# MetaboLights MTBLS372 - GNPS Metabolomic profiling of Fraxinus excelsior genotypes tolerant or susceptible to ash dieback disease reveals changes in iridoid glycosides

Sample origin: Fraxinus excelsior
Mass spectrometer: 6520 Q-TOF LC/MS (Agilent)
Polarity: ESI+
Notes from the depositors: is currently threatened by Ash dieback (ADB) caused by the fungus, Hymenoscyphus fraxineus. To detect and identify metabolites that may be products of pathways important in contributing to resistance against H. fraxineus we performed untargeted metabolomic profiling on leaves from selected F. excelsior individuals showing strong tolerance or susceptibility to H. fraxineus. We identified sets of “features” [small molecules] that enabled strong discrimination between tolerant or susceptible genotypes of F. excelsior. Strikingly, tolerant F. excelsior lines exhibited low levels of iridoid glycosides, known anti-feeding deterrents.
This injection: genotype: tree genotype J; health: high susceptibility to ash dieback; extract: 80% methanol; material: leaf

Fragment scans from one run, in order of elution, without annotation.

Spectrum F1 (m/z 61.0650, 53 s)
40.4922=0.58; 43.0545=1.00; 43.0926=0.08; 43.1755=0.05; 43.7995=0.08; 43.8222=0.05; 51.4827=0.08

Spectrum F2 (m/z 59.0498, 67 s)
40.4948=0.06; 40.8926=0.01; 41.0387=0.32; 41.0913=0.02; 42.0402=0.09; 42.0697=0.01; 43.0576=0.06; 44.0122=0.06
47.7648=0.01; 57.0318=0.03; 59.0494=1.00

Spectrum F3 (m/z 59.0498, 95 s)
40.0238=0.03; 40.0474=0.01; 40.4962=0.10; 41.0393=0.15; 41.0733=0.04; 42.0343=0.04; 43.0158=0.02; 43.0553=0.08
43.0746=0.04; 44.0216=0.07; 54.9974=0.01; 57.5133=0.02; 59.0511=1.00

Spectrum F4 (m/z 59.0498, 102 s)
40.4977=0.04; 41.0392=0.12; 41.1864=0.02; 42.0361=0.11; 42.9911=0.01; 43.0188=0.07; 47.6211=0.01; 59.0495=1.00

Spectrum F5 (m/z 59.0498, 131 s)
40.4958=0.18; 40.5375=0.01; 40.9861=0.04; 41.0395=0.11; 42.0384=0.04; 43.0166=0.02; 43.0555=0.04; 44.0539=0.05
59.0499=1.00

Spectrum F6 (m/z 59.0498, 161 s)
40.9813=0.01; 41.0385=0.02; 42.0326=0.15; 42.0611=0.02; 43.0528=0.06; 43.0707=0.01; 49.9847=0.02; 59.0492=1.00

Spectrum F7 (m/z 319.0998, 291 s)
56.9641=0.01; 61.0441=0.02; 94.9387=0.01; 110.9776=0.02; 142.0615=0.01; 157.0541=0.03; 159.0692=0.04; 159.1635=0.01
160.0612=0.09; 180.0000=0.02; 185.0218=0.01; 214.9758=0.01; 215.0193=0.02; 218.9665=0.01; 245.0578=0.06; 245.2024=0.01
246.0690=0.03; 301.0892=0.04; 304.0826=0.03; 317.2021=0.01; 319.0999=1.00

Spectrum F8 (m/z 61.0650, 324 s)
40.4952=1.00; 40.5380=0.11; 41.0410=0.14; 41.4614=0.04; 43.0529=0.16; 43.0729=0.03; 43.7016=0.04; 44.0598=0.06
44.9361=0.04; 50.0133=0.09; 56.9701=0.08; 56.9983=0.03; 57.0218=0.03

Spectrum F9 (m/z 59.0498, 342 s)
40.4909=0.05; 41.0401=0.03; 42.0357=0.10; 43.0196=0.07; 43.0554=0.07; 44.0126=0.01; 59.0494=1.00

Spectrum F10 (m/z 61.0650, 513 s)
40.4931=0.27; 40.8862=0.07; 41.0367=0.60; 41.0778=0.08; 42.0314=0.17; 43.0248=0.05; 43.0553=1.00; 48.9713=0.25
58.4057=0.06

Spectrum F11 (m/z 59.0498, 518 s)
40.4948=0.18; 41.0381=0.11; 41.2506=0.02; 42.0346=0.04; 43.0513=0.01; 43.0682=0.01; 57.0306=0.01; 59.0506=1.00

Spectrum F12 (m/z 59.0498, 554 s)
40.4129=0.01; 40.4949=0.16; 40.5250=0.02; 41.0368=0.10; 41.0843=0.01; 41.9559=0.01; 42.0426=0.01; 42.0593=0.01
43.0222=0.01; 43.0566=0.03; 44.0134=0.01; 59.0496=1.00

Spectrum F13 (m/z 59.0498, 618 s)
40.4962=0.12; 41.0385=0.06; 41.4919=0.02; 42.0302=0.02; 43.0556=0.03; 44.0096=0.01; 59.0499=1.00

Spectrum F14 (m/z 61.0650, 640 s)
40.4968=0.46; 40.5320=0.06; 43.0181=0.21; 43.0539=1.00; 43.0999=0.07; 43.1302=0.06; 43.3828=0.04; 44.0149=0.23
44.1323=0.04

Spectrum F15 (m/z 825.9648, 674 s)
138.9329=0.01; 146.9603=0.01; 218.9781=0.01; 245.8879=0.02; 248.8597=0.01; 293.8575=0.01; 315.1640=0.02; 393.0420=0.01
459.5523=0.01; 531.1059=0.01; 574.7101=0.01; 575.8681=0.02; 630.2548=0.01; 634.3857=0.02; 637.1815=0.02; 660.2767=0.02
695.9175=0.01; 700.6346=0.01; 710.8120=0.02; 747.9532=0.01; 818.7072=0.01; 819.3597=0.01; 823.9609=0.03; 825.9645=1.00

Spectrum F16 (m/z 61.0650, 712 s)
40.4933=1.00; 41.1827=0.09; 41.8023=0.07; 42.0327=0.17; 43.0525=0.15; 43.0716=0.09; 43.1561=0.07; 43.5747=0.04
47.0498=0.15

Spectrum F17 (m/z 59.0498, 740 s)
41.0392=0.17; 42.0365=0.02; 42.0630=0.01; 43.0180=0.14; 43.0614=0.01; 59.0503=1.00

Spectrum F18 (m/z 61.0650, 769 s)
40.4939=0.26; 41.0382=0.54; 41.0674=0.04; 42.9625=0.07; 43.0549=1.00; 43.1180=0.05; 43.2358=0.04; 44.0138=0.09
44.0554=0.08; 45.0155=0.13

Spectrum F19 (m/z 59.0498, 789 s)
40.4946=0.16; 40.5274=0.02; 41.0064=0.02; 41.0378=0.26; 41.1072=0.01; 41.2502=0.01; 41.3617=0.02; 41.5442=0.01
42.0365=0.16; 43.0190=0.01; 44.3739=0.01; 59.0500=1.00

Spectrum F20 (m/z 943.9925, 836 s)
62.8860=0.11; 62.9022=0.11; 79.0717=0.12; 87.8663=0.05; 136.0619=1.00; 137.0629=0.86; 150.1817=0.05; 172.2114=0.04
204.0404=0.04; 252.8481=0.08; 258.2242=0.05; 265.7372=0.07; 392.0738=0.04; 504.7565=0.05; 504.8016=0.05; 553.6940=0.05
587.8698=0.04; 590.8053=0.04; 609.7524=0.06; 631.6415=0.13; 676.6795=0.04; 697.2534=0.10; 781.9457=0.05; 807.9885=0.07
808.9993=0.19; 843.5256=0.05; 862.8647=0.08; 943.9932=0.56

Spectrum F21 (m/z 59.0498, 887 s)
40.4930=0.08; 41.0367=0.08; 42.0375=0.04; 43.0552=0.17; 59.0501=1.00

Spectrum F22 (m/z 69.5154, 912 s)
41.0375=0.15; 42.0339=0.10; 43.0267=0.04; 43.0520=0.08; 45.0126=0.05; 45.0295=0.11; 48.9981=0.06; 49.0129=0.04
49.1451=0.03; 54.9861=0.12; 55.0539=1.00; 55.0921=0.03; 55.6393=0.05; 55.9342=0.06; 60.1925=0.03; 63.6908=0.04

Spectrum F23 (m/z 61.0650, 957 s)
40.4960=1.00; 40.5522=0.05; 40.7264=0.07; 41.0417=0.16; 43.0530=0.16; 43.1593=0.04; 48.4968=0.16

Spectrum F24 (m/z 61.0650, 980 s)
40.4947=1.00; 41.0395=0.28; 41.4382=0.04

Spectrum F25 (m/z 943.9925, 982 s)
99.9851=0.09; 125.0302=0.04; 136.0608=1.00; 136.1498=0.06; 137.0565=0.25; 204.9315=0.04; 221.8524=0.04; 232.1585=0.04
257.1262=0.11; 297.2217=0.08; 389.7440=0.10; 399.7523=0.06; 474.2067=0.05; 483.8456=0.07; 501.3873=0.10; 537.7591=0.04
702.5324=0.19; 710.7874=0.07; 711.5508=0.06; 715.4135=0.09; 809.0202=0.05; 874.2095=0.04; 889.9893=0.14; 923.7552=0.08
943.9960=0.57

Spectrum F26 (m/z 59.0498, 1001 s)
40.4938=0.12; 40.6726=0.01; 40.9956=0.04; 41.0399=0.18; 42.0347=0.03; 42.0596=0.01; 43.0232=0.02; 45.4261=0.03
59.0505=1.00

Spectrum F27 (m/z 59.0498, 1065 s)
40.4955=0.15; 40.5350=0.01; 41.0391=0.11; 41.5756=0.01; 41.9892=0.01; 42.0332=0.02; 43.0163=0.01; 45.4484=0.01
59.0496=1.00

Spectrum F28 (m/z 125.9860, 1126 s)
42.0328=0.04; 43.0556=0.08; 45.0315=0.04; 47.0477=0.06; 49.0002=0.11; 57.9334=0.02; 58.9609=0.02; 59.0503=0.07
66.9494=0.03; 66.9798=0.03; 67.0499=0.02; 67.9712=0.11; 68.9855=0.17; 70.0666=0.04; 73.0484=0.05; 78.0214=0.03
84.9596=1.00; 85.0401=0.03; 85.0827=0.03; 85.9353=0.09; 85.9587=0.05; 87.0808=0.04; 91.0566=0.06; 93.0146=0.05
96.9595=0.05; 99.9797=0.02; 108.0419=0.04; 111.9701=0.04

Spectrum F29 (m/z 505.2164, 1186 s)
144.0766=0.02; 146.0579=0.07; 159.0855=0.01; 188.0679=1.00; 188.1854=0.03; 188.2256=0.01; 189.0718=0.11; 205.0942=0.21
206.0981=0.03

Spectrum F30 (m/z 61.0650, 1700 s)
40.4913=0.18; 40.6686=0.05; 41.0383=0.38; 42.4950=0.06; 43.0167=0.11; 43.0553=1.00; 43.0966=0.04; 50.8446=0.04
52.0574=0.04; 53.1855=0.04; 56.9419=0.27

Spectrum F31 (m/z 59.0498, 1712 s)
41.0418=0.09; 42.0341=0.02; 43.0195=0.29; 44.1408=0.02; 49.7513=0.01; 56.7858=0.01; 59.0499=1.00

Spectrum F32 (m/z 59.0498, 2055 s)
41.0387=0.14; 41.1283=0.02; 41.5926=0.02; 42.1738=0.02; 42.4228=0.02; 43.0192=0.36; 43.0540=0.13; 43.0789=0.02
43.1153=0.01; 44.0164=0.02; 53.7102=0.01; 59.0496=1.00

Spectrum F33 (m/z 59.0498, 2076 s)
41.0381=0.05; 42.2250=0.01; 47.7051=0.01; 59.0495=1.00

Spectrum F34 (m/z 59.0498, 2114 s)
41.0429=0.07; 41.4259=0.03; 43.0173=0.27; 43.0965=0.04; 43.2529=0.04; 44.0404=0.03; 49.9245=0.02; 59.0489=1.00

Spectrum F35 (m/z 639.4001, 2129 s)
89.0616=0.02; 163.0359=0.08; 248.1271=0.01; 383.2205=0.02; 441.2596=0.01; 442.2636=0.01; 475.2782=0.03; 476.2841=0.01
489.2883=0.04; 533.3194=0.07; 534.3339=0.01; 547.3435=0.10; 548.3331=0.02; 551.2798=0.01; 565.2338=0.01; 581.3578=0.34
581.5319=0.01; 582.3591=0.13; 583.1644=0.01; 583.2429=0.01; 583.3719=0.05; 584.5215=0.01; 596.2606=0.02; 599.4421=0.01
621.3738=0.02; 622.3898=0.01; 623.3983=0.01; 639.3984=1.00

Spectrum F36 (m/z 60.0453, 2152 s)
43.0183=0.57; 43.0601=0.03; 43.0848=0.02; 43.2076=0.02; 43.2195=0.02; 43.3265=0.02; 44.0503=0.04; 48.3003=0.01
60.0451=1.00

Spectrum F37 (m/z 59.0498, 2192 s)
41.0374=0.03; 43.0184=0.94; 43.0769=0.02; 43.0886=0.01; 43.2058=0.02; 44.0128=0.05; 44.1798=0.05; 49.1638=0.02
59.0504=1.00

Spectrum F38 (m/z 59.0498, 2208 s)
41.0426=0.11; 41.0909=0.02; 43.0173=1.00; 43.0842=0.11; 43.4695=0.02; 44.0142=0.17; 59.0493=0.69

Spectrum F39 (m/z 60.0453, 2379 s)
41.1458=0.01; 42.0381=0.03; 43.0191=0.57; 43.0550=0.03; 43.1901=0.01; 44.0168=0.09; 44.0455=0.03; 44.1325=0.01
45.0233=0.06; 58.1494=0.01; 60.0467=1.00

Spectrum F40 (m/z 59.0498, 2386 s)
41.0363=0.11; 43.0182=1.00; 43.0499=0.24; 43.0727=0.09; 43.1111=0.03; 44.0212=0.18; 45.0592=0.04; 45.0733=0.02
59.0516=0.76

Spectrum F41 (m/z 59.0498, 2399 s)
42.0357=0.10; 43.0178=1.00; 43.0561=0.18; 43.1248=0.04; 44.0474=0.09; 52.3511=0.02; 59.0509=0.29
